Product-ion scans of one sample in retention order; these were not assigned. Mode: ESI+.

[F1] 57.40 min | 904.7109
# MZ	rel. int.
183.973	10000
592.446	1080
721.695	528
763.714	474
768.605	1246
887.729	884

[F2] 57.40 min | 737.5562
# MZ	rel. int.
95.086	493
146.980	1182
155.009	932
184.073	10000
185.076	4187
186.077	2781
227.110	451

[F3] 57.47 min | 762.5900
# MZ	rel. int.
184.002	10000
185.017	1952
186.021	730
577.525	1317
621.622	1170

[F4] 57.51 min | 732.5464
# MZ	rel. int.
183.999	10000
313.222	447
341.255	1129
364.215	2026
369.295	677
392.254	4746
393.254	550
420.285	3208
591.540	1420
714.540	1627

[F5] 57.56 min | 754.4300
# MZ	rel. int.
339.946	1823
362.318	3694
379.347	3711
380.346	10000
392.264	4346
613.525	2573
695.467	2827
711.540	1606
736.770	2444
737.415	4458

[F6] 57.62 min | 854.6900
# MZ	rel. int.
183.996	10000
184.966	754
655.561	1591
713.639	2922
794.626	1262
795.567	1344
796.663	564
836.611	535
837.531	432

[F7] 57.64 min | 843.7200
# MZ	rel. int.
184.004	10000
184.988	2435
186.097	601
459.318	793
505.205	1290
658.594	615
784.548	628
785.562	937
824.873	744
825.715	3486

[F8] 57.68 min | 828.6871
# MZ	rel. int.
184.014	3115
629.589	406
687.666	10000
810.711	1729

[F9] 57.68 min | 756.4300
# MZ	rel. int.
95.085	1220
146.981	1069
184.072	10000
252.992	685
292.116	601
294.127	601
341.997	684
368.287	610
505.904	582
620.677	598

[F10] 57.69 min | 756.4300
# MZ	rel. int.
184.130	2352
362.378	3125
379.395	2566
380.383	10000
381.396	2900
390.264	2620
615.678	2236
697.494	7988
738.682	2803
739.432	7017

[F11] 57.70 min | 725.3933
# MZ	rel. int.
333.329	1315
339.966	1180
351.321	5996
361.253	2401
362.235	2842
364.232	10000
365.229	7954
666.496	6050
707.546	4519
708.361	3264

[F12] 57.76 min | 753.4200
# MZ	rel. int.
339.982	1470
361.341	3289
379.367	10000
736.307	3960

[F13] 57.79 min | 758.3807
# MZ	rel. int.
184.040	10000
339.261	1243
364.239	3833
367.317	2306
392.280	8257
395.326	1404
420.309	6968
617.599	479
698.528	468
740.629	2600

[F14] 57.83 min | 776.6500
# MZ	rel. int.
184.009	10000
184.977	844
385.250	1990
390.231	1448
392.278	6299
577.531	1091
591.560	2413
635.590	1013
733.612	511
758.586	1246

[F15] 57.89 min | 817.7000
# MZ	rel. int.
184.041	10000
185.022	2277
186.019	601
632.607	798
758.571	438
798.685	425
799.723	2502

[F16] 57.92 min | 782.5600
# MZ	rel. int.
184.054	2739
392.292	522
420.310	505
599.530	1803
602.622	597
641.614	1198
723.531	10000

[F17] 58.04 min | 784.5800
# MZ	rel. int.
184.000	10000
390.260	2401
392.253	6772
393.295	2905
446.333	2067
448.330	2201
643.594	1323
724.504	2408
725.508	5908
766.610	2461

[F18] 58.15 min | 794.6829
# MZ	rel. int.
184.073	6279
252.268	1015
264.267	10000
282.279	721
616.636	448

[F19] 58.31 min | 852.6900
# MZ	rel. int.
184.073	10000
425.397	1228
711.626	795
852.686	6885

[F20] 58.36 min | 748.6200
# MZ	rel. int.
184.026	10000
185.008	790
364.245	5474
385.256	2072
390.255	407
607.593	2452
730.541	1133

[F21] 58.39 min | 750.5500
# MZ	rel. int.
184.009	1418
359.239	757
361.243	1797
364.247	10000
365.228	681
387.278	4414
390.255	7163
392.296	2607
609.529	1323
732.552	3281

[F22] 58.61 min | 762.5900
# MZ	rel. int.
184.018	10000
185.002	2256
185.991	765
577.543	3049
621.527	486

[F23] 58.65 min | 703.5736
# MZ	rel. int.
183.982	10000
340.271	423
364.208	1498
365.219	1282
685.569	1998

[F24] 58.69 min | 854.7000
# MZ	rel. int.
184.011	2632
655.561	457
711.614	604
712.657	1216
713.647	10000
794.540	480
795.595	1031

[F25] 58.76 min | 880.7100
# MZ	rel. int.
184.023	10000
579.557	611
607.628	557
621.515	1059
738.770	577
739.678	6716
793.493	516
821.589	592
862.729	1094
863.569	614

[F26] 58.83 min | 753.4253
# MZ	rel. int.
339.978	1796
361.326	4426
362.241	1580
364.244	1019
379.351	10000
392.282	5742
393.257	4375
612.573	820
735.635	2446
736.386	3262

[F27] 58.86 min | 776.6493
# MZ	rel. int.
184.035	10000
185.010	544
385.256	1245
390.273	917
392.301	3643
577.534	721
591.564	1626
635.608	1107
758.557	756

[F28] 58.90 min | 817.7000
# MZ	rel. int.
184.008	10000
184.987	2189
185.984	696
798.664	704
799.727	2374

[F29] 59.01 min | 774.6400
# MZ	rel. int.
183.993	10000
390.243	1020
633.606	2603
731.514	923

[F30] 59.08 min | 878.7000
# MZ	rel. int.
183.992	7085
579.621	434
737.652	10000
761.656	464
819.614	912

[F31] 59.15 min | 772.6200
# MZ	rel. int.
184.006	10000
378.246	559
392.281	630
434.292	441
631.562	2070
713.513	442
729.513	1171
754.585	485

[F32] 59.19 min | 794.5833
# MZ	rel. int.
183.986	9302
264.206	1528
521.449	610
523.462	1368
614.606	3677
616.699	509
632.627	1155
653.544	10000
735.521	4060
794.574	1249

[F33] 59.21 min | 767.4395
# MZ	rel. int.
184.018	3738
340.069	1447
375.371	3840
393.385	10000
625.631	742
626.557	9390
707.523	2664
708.533	2002
749.799	1088
750.459	3325

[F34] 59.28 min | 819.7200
# MZ	rel. int.
183.995	10000
184.950	2496
185.967	969
463.262	463
634.591	1561
760.539	597
761.488	466
801.719	1395

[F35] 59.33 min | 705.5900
# MZ	rel. int.
184.041	10000
185.016	682
579.386	2573
687.607	947

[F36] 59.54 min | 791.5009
# MZ	rel. int.
184.004	1309
417.399	671
435.392	1442
605.582	936
606.551	10000
607.174	510
650.543	996

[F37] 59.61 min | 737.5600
# MZ	rel. int.
184.022	3086
185.000	1757
263.285	2712
591.651	3794
613.525	5332
663.535	2737
681.636	4158
702.601	10000
719.642	3232
720.628	3809

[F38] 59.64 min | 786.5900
# MZ	rel. int.
184.002	10000
364.232	1591
392.276	7998
395.328	2649
420.308	1792
423.364	703
448.320	1113
474.352	2002
645.628	559
768.620	1936

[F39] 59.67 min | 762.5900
# MZ	rel. int.
184.030	10000
185.019	2198
186.022	865
577.525	2820

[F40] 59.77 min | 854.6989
# MZ	rel. int.
183.996	4426
655.583	926
713.656	10000
795.716	814
796.606	945

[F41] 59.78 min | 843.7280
# MZ	rel. int.
184.007	10000
459.199	929
505.179	1830
658.670	775
702.718	652
783.641	816
784.602	757
785.664	817
825.641	1923
826.547	424

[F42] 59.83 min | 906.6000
# MZ	rel. int.
183.983	10000
283.087	1041
635.691	1066
646.562	1570
723.769	964
765.696	906
770.619	2073
821.670	1028
847.563	3433
888.650	1697

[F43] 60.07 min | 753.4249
# MZ	rel. int.
339.983	1698
361.300	4634
362.253	2686
364.247	1929
379.364	8687
392.279	10000
393.264	8301
612.546	1855
735.647	3901
736.503	2908

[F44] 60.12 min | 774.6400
# MZ	rel. int.
184.011	10000
184.898	508
385.261	428
390.262	1215
633.613	1736
731.528	1164

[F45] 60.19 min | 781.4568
# MZ	rel. int.
339.984	1321
389.390	4211
392.280	565
407.393	10000
656.666	1613
657.646	1002
721.500	964
722.513	597
763.811	702
764.456	2350

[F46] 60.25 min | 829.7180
# MZ	rel. int.
184.014	10000
184.911	556
630.589	624
688.671	2047
811.711	2164

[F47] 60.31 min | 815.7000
# MZ	rel. int.
183.997	10000
630.557	1010
797.688	2627

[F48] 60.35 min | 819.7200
# MZ	rel. int.
184.009	10000
185.021	2416
185.998	765
463.221	723
634.633	1924
695.625	506
760.571	732
761.614	476
801.675	1591

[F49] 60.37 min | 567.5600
# MZ	rel. int.
169.146	2534
254.215	3958
298.266	3005
309.368	2710
310.298	7285
311.258	4392
511.338	4690
549.528	6421
550.520	3459
567.559	10000

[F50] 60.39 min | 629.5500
# MZ	rel. int.
264.228	518
267.311	483
271.188	999
289.193	691
341.292	10000
342.292	4219
343.279	2438
345.244	2450
611.643	480
612.577	407

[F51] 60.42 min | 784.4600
# MZ	rel. int.
184.013	6406
390.460	4084
392.460	1639
407.429	3591
408.402	10000
409.453	3057
410.502	2976
724.525	4080
725.508	3396
767.422	4153

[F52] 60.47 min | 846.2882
# MZ	rel. int.
149.044	4307
167.055	1538
184.073	10000
185.076	1288
221.083	9014
225.042	7373
239.094	4932
281.050	2625
295.102	2203
299.060	4246

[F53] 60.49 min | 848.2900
# MZ	rel. int.
149.044	5762
184.073	10000
221.083	9741
222.084	2465
225.042	8574
226.042	2061
239.094	5029
281.050	2389
295.102	2588
299.060	4001

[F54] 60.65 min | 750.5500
# MZ	rel. int.
184.004	773
359.205	804
361.226	1700
364.234	10000
365.250	662
387.270	4858
390.252	6865
392.256	2207
609.528	1328
732.512	3564

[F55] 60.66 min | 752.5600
# MZ	rel. int.
361.226	2666
364.237	1678
389.286	725
392.265	10000
611.539	1200
709.611	586
734.546	1877

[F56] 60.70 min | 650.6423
# MZ	rel. int.
266.246	412
284.262	698
384.371	1503
632.652	10000
633.665	941

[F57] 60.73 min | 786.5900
# MZ	rel. int.
183.973	10000
392.236	4319
395.315	1401
420.284	450
448.309	1288
768.635	1002

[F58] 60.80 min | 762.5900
# MZ	rel. int.
184.014	10000
185.009	2117
186.009	833
577.549	3135
621.614	1497

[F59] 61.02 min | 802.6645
# MZ	rel. int.
183.988	10000
184.843	446
603.536	1268
617.541	421
661.613	7651
759.501	621
784.644	430

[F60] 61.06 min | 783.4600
# MZ	rel. int.
184.005	2452
389.411	653
407.399	1399
408.411	706
409.404	1102
599.518	1053
600.525	1499
723.525	5884
724.525	10000
766.432	966

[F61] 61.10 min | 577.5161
# MZ	rel. int.
135.035	392
165.162	450
237.173	660
239.172	2517
247.192	1057
265.200	4646
321.245	1236
503.506	827
559.585	640
577.524	10000

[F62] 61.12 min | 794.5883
# MZ	rel. int.
184.013	9053
521.461	895
523.559	1879
549.619	665
614.678	818
653.567	10000
670.762	603
735.552	3662
776.540	567
794.584	1290

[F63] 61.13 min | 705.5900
# MZ	rel. int.
184.012	10000
184.961	687
579.362	1868
687.606	1309

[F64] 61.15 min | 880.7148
# MZ	rel. int.
184.073	10000
880.717	5205

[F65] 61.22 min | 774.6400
# MZ	rel. int.
184.009	10000
385.220	576
390.254	1667
633.592	1794
731.498	1392
756.586	535

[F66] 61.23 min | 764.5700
# MZ	rel. int.
184.072	10000
185.076	2079
186.077	1548

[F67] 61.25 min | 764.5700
# MZ	rel. int.
183.995	2708
184.994	848
378.280	1896
387.283	876
493.444	2656
521.461	1704
579.570	2859
623.563	10000
705.544	863
746.751	983

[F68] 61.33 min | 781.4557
# MZ	rel. int.
339.981	1315
389.416	4490
392.282	695
407.399	10000
640.606	735
656.662	706
721.506	1317
722.520	1271
763.785	853
764.473	2585

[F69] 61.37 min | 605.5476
# MZ	rel. int.
247.149	975
249.219	351
265.183	4583
266.181	358
267.191	1862
321.244	1075
341.272	552
531.522	973
587.603	396
605.553	10000

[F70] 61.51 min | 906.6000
# MZ	rel. int.
184.022	10000
283.285	851
594.559	1124
646.584	2455
765.722	5054
770.685	1165
821.688	1037
847.724	2423
888.737	1516
889.719	1237

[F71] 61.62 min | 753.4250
# MZ	rel. int.
361.304	5151
362.239	3022
364.217	1763
379.373	8096
392.287	10000
393.280	8843
612.557	2220
697.578	2305
735.602	3984
736.392	3313

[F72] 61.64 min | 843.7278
# MZ	rel. int.
184.001	10000
459.228	553
505.233	1244
680.680	667
681.702	3718
719.746	501
825.714	3369

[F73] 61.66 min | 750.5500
# MZ	rel. int.
184.021	702
359.252	707
361.250	1638
364.259	10000
365.258	650
387.284	4563
390.258	7085
392.268	2172
609.514	1315
732.557	2781

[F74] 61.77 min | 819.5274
# MZ	rel. int.
184.006	10000
184.988	1851
445.444	5605
463.419	9580
634.622	2695
678.666	1224
759.526	1427
800.776	1360
801.736	1295
802.563	1323

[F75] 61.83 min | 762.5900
# MZ	rel. int.
184.034	10000
185.008	2412
186.020	922
577.554	3398
621.650	2910

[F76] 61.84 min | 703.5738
# MZ	rel. int.
184.028	10000
364.241	1187
365.235	1003
685.592	1885

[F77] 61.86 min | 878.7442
# MZ	rel. int.
579.490	6934
603.547	10000
819.646	2072
861.738	1425
878.748	676

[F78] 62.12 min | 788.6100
# MZ	rel. int.
184.033	10000
184.975	471
603.559	4485
647.645	1216

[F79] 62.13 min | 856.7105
# MZ	rel. int.
183.992	10000
715.671	1738
769.585	429
797.573	713
838.778	408

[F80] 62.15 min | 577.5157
# MZ	rel. int.
135.062	978
149.082	806
151.078	719
237.263	1202
239.166	5619
247.208	2255
265.210	10000
321.251	3047
503.552	2375
559.450	962

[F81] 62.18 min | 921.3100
# MZ	rel. int.
207.027	4006
221.058	8125
281.130	4114
295.097	9287
296.047	4841
369.117	10000
370.173	6641
861.767	6567
862.684	9204
904.390	4854

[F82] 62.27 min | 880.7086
# MZ	rel. int.
184.001	10000
579.514	1599
581.549	854
604.583	1219
605.536	2095
621.471	1744
739.771	2961
793.463	1110
821.628	3010
863.694	934

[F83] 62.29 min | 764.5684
# MZ	rel. int.
184.003	2639
184.989	1115
378.321	1711
387.283	914
493.417	1853
521.472	1278
579.553	2830
605.561	1077
623.518	10000
705.517	968

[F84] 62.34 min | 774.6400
# MZ	rel. int.
184.009	10000
385.252	724
390.269	2053
633.568	1809
731.502	1680
756.573	545

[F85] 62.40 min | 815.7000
# MZ	rel. int.
184.015	10000
184.869	423
392.246	1257
393.254	986
423.379	400
424.370	470
476.373	945
477.380	1193
630.590	1907
797.721	3103

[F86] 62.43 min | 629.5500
# MZ	rel. int.
267.216	487
271.202	940
289.184	653
341.268	10000
342.274	4292
343.276	2450
345.255	2241
611.419	510

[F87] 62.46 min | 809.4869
# MZ	rel. int.
184.003	920
339.972	1242
417.410	4460
435.434	10000
749.533	1106
750.518	613
792.273	1984

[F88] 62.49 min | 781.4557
# MZ	rel. int.
389.377	4785
392.284	2111
393.297	1633
407.392	10000
640.597	2046
656.713	1305
721.492	3237
722.518	4985
763.706	2488
764.469	3494

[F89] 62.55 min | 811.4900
# MZ	rel. int.
184.009	3665
417.433	4182
419.459	4551
435.432	10000
436.448	6035
437.452	9585
630.650	3540
751.557	5742
752.571	3169
794.486	3911

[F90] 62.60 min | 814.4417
# MZ	rel. int.
184.018	7363
339.257	1243
364.242	1235
392.280	5210
420.308	2122
423.412	2438
476.393	7720
629.587	10000
755.532	1056
796.709	3340

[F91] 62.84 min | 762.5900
# MZ	rel. int.
184.005	10000
185.006	2395
186.025	953
577.516	2776
621.600	956

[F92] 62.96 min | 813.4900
# MZ	rel. int.
184.008	6313
207.939	923
437.455	728
627.529	1326
628.552	10000
632.690	577
726.618	690
753.566	1209
754.541	568
795.683	1130

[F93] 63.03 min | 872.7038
# MZ	rel. int.
184.006	10000
575.591	411
608.539	588
687.721	1403
813.716	805
854.867	632
855.720	461

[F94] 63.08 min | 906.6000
# MZ	rel. int.
184.039	10000
283.154	1673
646.614	4465
648.490	1560
765.706	1978
770.610	4207
821.606	3775
847.666	1938
889.075	1686
889.992	2500

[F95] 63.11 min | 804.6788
# MZ	rel. int.
184.026	7949
184.965	515
533.491	924
605.601	10000
619.599	952
621.526	498
663.662	885
745.535	2395
746.581	551
786.677	580

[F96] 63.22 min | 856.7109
# MZ	rel. int.
184.004	10000
715.698	848
769.541	1458
770.572	675
797.604	925
838.888	578

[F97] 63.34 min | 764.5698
# MZ	rel. int.
184.012	3103
378.215	1853
493.494	3635
519.482	1426
521.452	3210
549.463	1549
579.573	2927
623.498	10000
705.570	1310
746.582	1569

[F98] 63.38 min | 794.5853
# MZ	rel. int.
183.995	7847
521.566	1207
522.510	631
523.438	2469
535.449	687
549.538	1115
653.550	10000
670.616	569
735.525	3123
776.701	759

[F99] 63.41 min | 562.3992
# MZ	rel. int.
279.178	1670
280.294	1751
323.277	651
426.285	697
506.312	666
527.546	828
532.390	640
544.500	10000
545.394	3425
554.050	826

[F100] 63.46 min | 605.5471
# MZ	rel. int.
135.032	312
247.183	1066
249.203	356
265.195	4604
267.210	1707
321.234	1138
341.248	493
531.510	1003
587.455	363
605.554	10000

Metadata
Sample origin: Homo sapiens
Acquired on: LTQ Orbitrap Velos
Preparation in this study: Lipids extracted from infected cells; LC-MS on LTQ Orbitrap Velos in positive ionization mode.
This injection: material: cells; method: lipidomics, positive ionization, LTQ Orbitrap Velos; strain: 2B4; treatment: icSARS-CoV infection; time: 0 h post-infection; dose: MOI 5
Data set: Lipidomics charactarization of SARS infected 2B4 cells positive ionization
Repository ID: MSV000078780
